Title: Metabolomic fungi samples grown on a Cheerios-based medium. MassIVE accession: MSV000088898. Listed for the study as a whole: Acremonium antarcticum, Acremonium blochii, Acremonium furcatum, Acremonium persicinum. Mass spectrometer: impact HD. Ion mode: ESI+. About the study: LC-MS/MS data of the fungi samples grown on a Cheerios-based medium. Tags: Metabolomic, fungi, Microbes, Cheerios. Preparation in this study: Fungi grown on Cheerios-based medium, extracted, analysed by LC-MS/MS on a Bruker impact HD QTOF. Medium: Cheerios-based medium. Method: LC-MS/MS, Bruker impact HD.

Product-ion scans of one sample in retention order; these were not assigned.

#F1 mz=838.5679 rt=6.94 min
338.1380 198
356.1499 360
374.1601 229
384.1437 478
385.1474 118
402.1543 999
403.1569 205
420.1661 330
430.1499 203
440.2066 197
448.1601 440
449.1653 107
458.2175 464
459.2217 137
476.2289 128
504.2231 232
514.2803 319
532.2919 111

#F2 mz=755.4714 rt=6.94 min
123.0392 35
181.0853 35
257.0806 41
301.0713 55
319.0827 72
321.0978 44
329.1435 41
331.1524 42
347.0760 40
357.1320 44
365.0865 55
375.1435 61
377.1608 51
403.2084 35
431.2101 52
699.4075 43
753.4548 77
755.4714 999

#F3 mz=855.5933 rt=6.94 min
338.1380 369
356.1505 382
374.1590 253
384.1438 485
402.1537 999
403.1580 299
420.1653 446
430.1509 327
440.2085 263
448.1597 809
458.2177 797
459.2206 271
504.2211 551
514.2804 611
532.2930 238
634.3563 362
802.4736 640
804.4875 884

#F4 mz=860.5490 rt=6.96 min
802.4686 18
803.4728 12
804.4874 34
805.4918 12
858.5348 525
860.5496 999

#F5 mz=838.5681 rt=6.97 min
310.1422 198
338.1382 999
339.1413 321
356.1475 403
384.1441 488
384.2148 286
402.1548 338
412.2126 453
420.1658 244
430.2214 260
440.2049 463
458.2161 569
459.2135 320
486.2843 686
487.2888 225
502.2074 208
514.2771 516
588.3525 252

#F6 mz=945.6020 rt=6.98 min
123.0421 16
181.0831 12
193.0829 10
193.1195 8
197.0771 10
235.1286 11
251.1262 8
255.1211 14
295.1477 10
323.1479 9
413.2128 9
471.2275 8
889.5353 15
890.5368 10
941.6014 61
942.6071 75
943.6053 25
945.6029 999

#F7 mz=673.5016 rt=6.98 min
122.0947 52
123.0413 45
137.0569 33
181.0836 41
183.0629 37
195.0998 54
237.1074 35
251.0923 49
255.1186 48
329.1550 65
335.2190 35
337.2360 90
341.1577 39
369.1904 32
385.1813 40
387.1981 33
671.4872 271
673.5035 999

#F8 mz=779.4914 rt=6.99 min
721.4139 48
722.4197 18
723.4271 41
777.4761 855
779.4910 999

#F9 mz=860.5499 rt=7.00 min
123.0419 13
137.0558 11
181.0839 12
197.0791 13
209.0779 12
237.1097 10
255.1169 13
415.1750 24
443.2233 10
471.2412 24
472.2411 10
527.3016 23
675.3519 9
800.5284 9
804.4944 25
805.4802 11
858.5339 94
860.5505 999

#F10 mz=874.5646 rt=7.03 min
816.4850 24
818.5020 26
872.5500 707
874.5638 999

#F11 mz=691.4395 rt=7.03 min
187.0737 44
205.0840 48
223.0953 49
233.0809 110
251.0915 239
269.1012 302
270.1049 44
325.1647 75
329.1577 62
407.2408 54
519.2883 57
579.3156 53
628.4543 79
631.4190 187
632.4246 75
688.4763 359
689.4797 208
691.4408 999

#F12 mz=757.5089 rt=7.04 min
123.0412 23
184.0731 25
229.0854 38
257.0807 124
258.0842 22
303.1591 30
331.1530 70
349.1635 24
359.1491 30
405.2273 73
406.2304 21
433.2230 46
479.2996 30
507.2975 22
699.4092 39
700.4112 21
755.4701 999
